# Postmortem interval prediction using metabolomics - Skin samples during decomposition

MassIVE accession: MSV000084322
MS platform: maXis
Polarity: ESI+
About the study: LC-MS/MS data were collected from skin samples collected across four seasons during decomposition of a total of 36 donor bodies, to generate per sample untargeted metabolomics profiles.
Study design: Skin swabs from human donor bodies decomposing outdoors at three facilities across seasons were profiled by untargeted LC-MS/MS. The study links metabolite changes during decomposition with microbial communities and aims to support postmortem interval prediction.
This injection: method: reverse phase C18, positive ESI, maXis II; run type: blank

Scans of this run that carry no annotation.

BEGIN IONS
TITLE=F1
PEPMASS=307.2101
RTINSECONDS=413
121.017 433
123.019 396
163.077 650
171.019 650
171.985 547
172.010 179
173.007 452
223.023 283
231.142 226
239.052 518
239.106 339
240.115 754
268.034 386
283.018 999
284.028 895
285.124 160
289.187 396
291.200 443
END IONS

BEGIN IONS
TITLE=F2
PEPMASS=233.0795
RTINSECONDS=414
197.010 807
212.109 999
END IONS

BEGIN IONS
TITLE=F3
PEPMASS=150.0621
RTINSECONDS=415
105.032 999
109.047 943
123.972 774
END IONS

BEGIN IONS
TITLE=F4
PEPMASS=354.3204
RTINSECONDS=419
81.071 87
95.016 138
97.048 96
111.064 129
111.111 98
113.076 121
117.074 205
126.138 141
128.076 140
129.050 96
131.082 98
140.970 141
274.097 83
314.290 85
315.299 98
317.019 85
331.203 92
331.302 912
332.230 92
332.278 199
332.375 83
354.315 999
END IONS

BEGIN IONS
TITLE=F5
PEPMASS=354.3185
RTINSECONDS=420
83.086 83
99.059 59
101.045 59
103.052 70
105.032 53
117.069 129
147.083 134
172.114 58
295.294 94
296.277 65
307.874 58
311.281 64
313.266 168
313.295 172
314.267 62
331.200 63
331.304 917
332.308 206
343.652 64
349.289 81
349.319 57
354.318 999
END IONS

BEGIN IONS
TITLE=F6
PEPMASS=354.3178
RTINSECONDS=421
95.019 125
99.068 67
101.042 65
103.057 84
107.023 61
113.078 72
135.070 65
147.089 103
173.125 79
259.246 71
313.300 67
314.273 62
331.222 81
331.299 999
332.294 195
332.806 79
334.295 67
336.317 63
341.138 71
349.316 83
351.296 65
354.317 764
END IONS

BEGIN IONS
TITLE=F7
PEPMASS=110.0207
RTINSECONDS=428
86.995 139
87.993 562
90.005 655
90.945 331
96.010 999
96.079 132
END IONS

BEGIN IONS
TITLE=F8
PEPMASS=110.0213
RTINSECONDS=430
98.509 999
99.010 366
99.634 226
END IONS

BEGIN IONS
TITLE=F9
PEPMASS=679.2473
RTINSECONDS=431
87.955 21
337.013 30
337.107 516
338.111 117
365.027 23
365.065 65
365.134 999
366.131 153
367.103 32
367.151 97
END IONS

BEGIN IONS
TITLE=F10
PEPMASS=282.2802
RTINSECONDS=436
91.057 604
95.079 703
96.075 727
120.981 666
121.103 382
135.118 691
149.122 431
150.138 678
163.136 851
177.169 727
179.182 431
181.157 740
191.181 641
227.858 308
238.137 481
247.240 505
248.238 284
259.064 616
265.175 481
265.243 999
266.241 900
266.261 740
END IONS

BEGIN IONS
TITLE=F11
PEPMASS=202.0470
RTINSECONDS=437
150.148 29
161.094 60
202.050 999
END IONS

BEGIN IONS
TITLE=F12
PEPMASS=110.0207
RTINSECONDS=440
89.941 999
92.920 830
99.012 965
99.942 914
END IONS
